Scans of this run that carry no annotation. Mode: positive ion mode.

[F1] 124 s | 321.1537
Mass|norm. int.
321.1552|100.00
303.1429|39.01
157.0436|9.96
302.8919|7.12
283.0475|6.71
265.9952|6.30
228.9769|5.49
311.0713|5.29
226.9452|5.08
100.9230|4.88
107.0487|4.88
149.0525|4.88
130.9960|4.47
223.0492|4.47

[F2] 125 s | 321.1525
Mass|norm. int.
321.1530|100.00
303.1422|45.95
304.1465|13.72
276.9845|6.65
205.9849|6.45
175.1014|6.24
154.0540|5.82
165.0904|5.82
211.0802|5.82
254.0719|5.61
305.1452|5.20
319.0619|4.99
155.0695|4.78
304.1216|4.78

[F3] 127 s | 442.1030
Mass|norm. int.
291.0861|100.00
233.0728|43.75
310.0626|38.75
365.0567|31.88
222.0322|24.38
309.0323|23.12
267.1357|21.25
225.1114|20.63
227.0136|20.00
169.0179|19.37
186.9901|19.37
243.0427|19.37
293.0730|18.75
347.0536|17.50

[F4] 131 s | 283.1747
Mass|norm. int.
89.0555|100.00
133.0829|55.76
177.1070|33.33
239.1507|13.02
247.0363|7.28
151.0812|6.90
167.0677|6.71
178.0447|6.32
169.0782|5.94
188.9980|5.94
201.0397|5.94
195.0280|5.75
223.0986|5.75
100.0458|5.36

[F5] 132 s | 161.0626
Mass|norm. int.
161.0634|100.00
139.0499|19.91
118.9975|13.18
140.0255|7.20
116.9483|5.76
83.0821|5.04
138.0418|4.56

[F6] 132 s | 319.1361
Mass|norm. int.
319.1386|100.00
261.1270|20.10
143.1051|9.00
226.0791|9.00
150.0576|8.20
149.0578|7.14
151.0689|6.88
245.0396|6.88
312.0977|6.62
202.1129|6.35
233.0370|6.35
188.0695|5.82
171.0963|5.29
275.0722|5.29

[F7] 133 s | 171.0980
Mass|norm. int.
171.0974|100.00
130.0044|18.96
153.0883|17.65
131.0091|17.32
128.0521|16.66
160.0762|12.74
81.0283|10.78
169.0778|10.46
84.9544|7.84
99.0387|7.19
149.9594|7.19
130.9625|6.21
164.0410|6.21
145.0165|5.55

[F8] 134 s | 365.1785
Mass|norm. int.
365.1778|100.00
185.0771|32.72
347.1658|26.32
153.0500|6.86
294.0923|5.29
186.1040|3.82
277.0952|3.82
137.0616|3.49
156.0214|3.49
261.0311|3.49
328.0322|3.49
328.3715|3.49
334.0486|3.49
301.0995|3.26

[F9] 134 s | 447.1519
Mass|norm. int.
127.0374|100.00
103.0379|49.88
249.0784|39.09
231.0640|34.77
145.0520|29.98
247.0802|23.50
366.1090|23.02
163.0580|21.34
207.0664|20.39
267.0813|16.31
233.0919|15.34
271.0770|12.95
169.0506|12.71
419.0697|11.75

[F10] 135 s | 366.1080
Mass|norm. int.
185.0780|100.00
347.1679|75.46
366.1119|63.40
274.0721|22.78
285.0792|21.43
286.0870|21.43
294.0739|19.66
291.0434|18.31
248.0219|17.87
237.0284|15.19
207.0619|14.73
144.9795|12.96
248.0469|12.96
292.0929|12.96

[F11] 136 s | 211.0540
Mass|norm. int.
149.0560|100.00
105.0295|30.25
167.0651|14.43
151.0761|9.62
152.1120|9.62
179.0295|8.94
99.0426|8.25
197.0117|8.25
154.0370|7.90
123.0664|7.56
129.0873|7.56
149.0943|7.56
151.1044|7.56
162.0055|7.56

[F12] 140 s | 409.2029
Mass|norm. int.
409.2057|100.00
407.1864|14.82
391.1935|13.33
219.0749|10.09
233.0820|5.60
181.0470|5.11
222.0820|4.86
244.0082|4.73
308.0710|4.73
322.1454|4.73
276.0747|4.11
285.0317|3.74
383.1113|3.61
101.0559|3.49

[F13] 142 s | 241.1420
Mass|norm. int.
241.1400|100.00
126.0497|10.36
217.0836|6.09
110.0590|5.92
167.1054|5.59
169.0754|4.77
214.0068|4.61
95.0466|4.11
165.0907|3.95
197.0120|3.95
209.0190|3.95
183.1006|3.78
219.0530|3.45
141.1279|3.29

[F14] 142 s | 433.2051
Mass|norm. int.
433.2068|100.00
303.0862|73.83
412.9623|8.87
124.0460|8.25
152.0383|7.63
205.0429|7.63
177.0960|7.42
187.0356|7.42
304.0844|7.42
431.1985|5.98
311.0639|5.57
357.9568|5.57
267.0510|5.36
382.1298|5.36

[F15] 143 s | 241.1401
Mass|norm. int.
241.1406|100.00
165.0938|10.70
222.1455|10.70
179.0877|10.37
166.0257|9.70
225.2215|9.70
189.1404|8.70
95.0444|8.36
126.0525|8.03
163.0762|8.03
125.0534|7.69
213.0828|7.69
222.0746|7.69
217.0225|7.36

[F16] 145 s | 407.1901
Mass|norm. int.
407.1904|100.00
209.0792|23.80
311.1034|8.66
251.0379|8.44
376.0821|7.79
151.0730|7.36
175.0251|7.36
266.0946|7.14
365.1083|6.93
349.1972|6.71
320.1079|6.27
266.0133|6.06
267.2879|5.63
198.0833|5.41

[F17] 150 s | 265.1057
Mass|norm. int.
205.0860|100.00
190.0621|71.34
173.0560|28.64
249.1409|24.48
235.0759|23.96
145.0647|23.44
217.0893|19.27
187.0748|16.66
141.0821|15.62
169.0972|14.59
138.9879|14.06
206.0947|14.06
263.1120|14.06
167.1028|13.54

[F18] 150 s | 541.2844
Mass|norm. int.
541.2830|100.00
283.1523|33.52
539.1929|18.02
337.1060|14.66
281.1317|9.78
323.1446|9.64
249.1082|6.70
523.2818|6.43
297.1037|6.01
325.0936|5.59
424.1579|5.59
167.0675|5.45
263.0891|5.17
264.1109|4.89

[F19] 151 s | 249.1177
Mass|norm. int.
131.0833|100.00
188.0923|76.84
205.0862|68.11
142.0720|62.30
159.0818|59.42
227.1095|50.72
189.0904|49.28
207.0553|49.28
98.0571|44.91
171.0860|42.03
231.0991|42.03
145.0710|39.14
128.0529|37.66
213.1055|37.66

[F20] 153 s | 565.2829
Mass|norm. int.
565.2834|100.00
337.1064|18.75
563.1388|15.09
249.0768|4.62
563.1972|3.75
281.1399|3.29
323.1555|3.25
338.1104|3.02
365.0910|2.84
321.1332|2.33
387.1349|2.15
455.1279|2.06
267.1533|1.92
389.1516|1.88

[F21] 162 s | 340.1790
Mass|norm. int.
340.1801|100.00
338.1111|26.37
163.0730|11.61
338.1679|7.74
155.0687|4.81
237.0333|4.29
201.0970|3.77
327.1151|3.77
207.1496|3.66
330.1154|3.56
135.0395|3.45
258.1179|3.45
295.2028|3.35
307.0943|3.14

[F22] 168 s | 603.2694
Mass|norm. int.
415.1638|100.00
416.1683|17.60
245.0691|10.87
263.0804|9.86
227.0574|6.54
433.1731|3.83
417.1702|2.15

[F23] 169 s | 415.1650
Mass|norm. int.
415.1636|100.00
263.0803|73.63
245.0693|61.96
133.0806|23.79
89.0562|23.22
166.0874|23.07
144.0759|19.23
413.2015|16.66
227.0569|15.10
177.1108|13.82
247.0652|12.82
210.1162|9.83
146.0901|8.69
264.0938|7.69

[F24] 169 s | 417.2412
Mass|norm. int.
133.0832|100.00
89.0566|95.46
144.0775|65.58
166.0884|64.01
415.1676|59.72
188.0997|53.61
263.0770|49.07
232.1293|47.19
415.1028|43.19
245.0710|38.13
177.1109|28.27
227.0623|22.40
233.0701|20.26
401.1595|16.27

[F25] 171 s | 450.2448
Mass|norm. int.
450.2453|100.00
448.2371|4.21
447.7380|4.02
241.0810|3.31
133.0826|2.87
175.1117|2.74
158.9915|2.49
433.2721|2.42
207.0584|2.36
435.2586|2.36
230.0838|2.29
425.2069|2.17
284.1268|1.91
314.0971|1.91

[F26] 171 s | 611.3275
Mass|norm. int.
611.3235|100.00
177.1101|14.11
601.1403|14.11
89.0560|13.60
133.0857|13.07
608.3159|10.92
287.1505|10.61
265.1433|9.58
521.1620|7.62
608.8180|6.90
600.8268|6.70
185.0764|5.25
609.3536|5.25
246.1510|5.05

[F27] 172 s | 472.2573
Mass|norm. int.
472.2578|100.00
469.2489|9.88
279.1400|8.53
470.2508|7.55
297.1518|6.70
461.2629|5.88
265.1394|5.35
469.7523|5.21
89.0542|4.67
177.1107|3.82
223.0691|3.41
237.0915|3.28
221.1459|2.69
144.0758|2.47

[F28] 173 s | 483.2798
Mass|norm. int.
133.0844|100.00
89.0561|61.47
144.0748|54.20
210.1155|45.48
177.1109|44.75
188.1030|41.92
166.0907|29.49
221.1398|26.51
481.2523|22.38
254.1479|17.04
199.1281|16.59
175.0957|11.26
177.1342|11.26
283.1656|10.37

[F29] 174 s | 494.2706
Mass|norm. int.
494.2711|100.00
151.0370|24.38
491.2609|11.54
185.0791|11.50
313.0918|10.97
133.0847|7.43
491.7706|6.02
169.0494|5.90
295.0814|4.11
89.0598|3.96
153.0534|3.77
483.2769|3.50
483.7773|3.01
188.1044|2.97

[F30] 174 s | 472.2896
Mass|norm. int.
89.0556|100.00
133.0840|60.22
177.1109|55.20
221.1380|33.84
155.0958|29.68
199.1290|27.60
124.0758|25.52
469.2721|24.03
351.2115|16.61
470.2822|16.32
470.2452|15.73
146.0918|15.13
265.1643|14.54
273.1100|14.54

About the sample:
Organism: Homo sapiens
MS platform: maXis
Material: skin
Clinical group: healthy
Dataset: DrugMetabolism
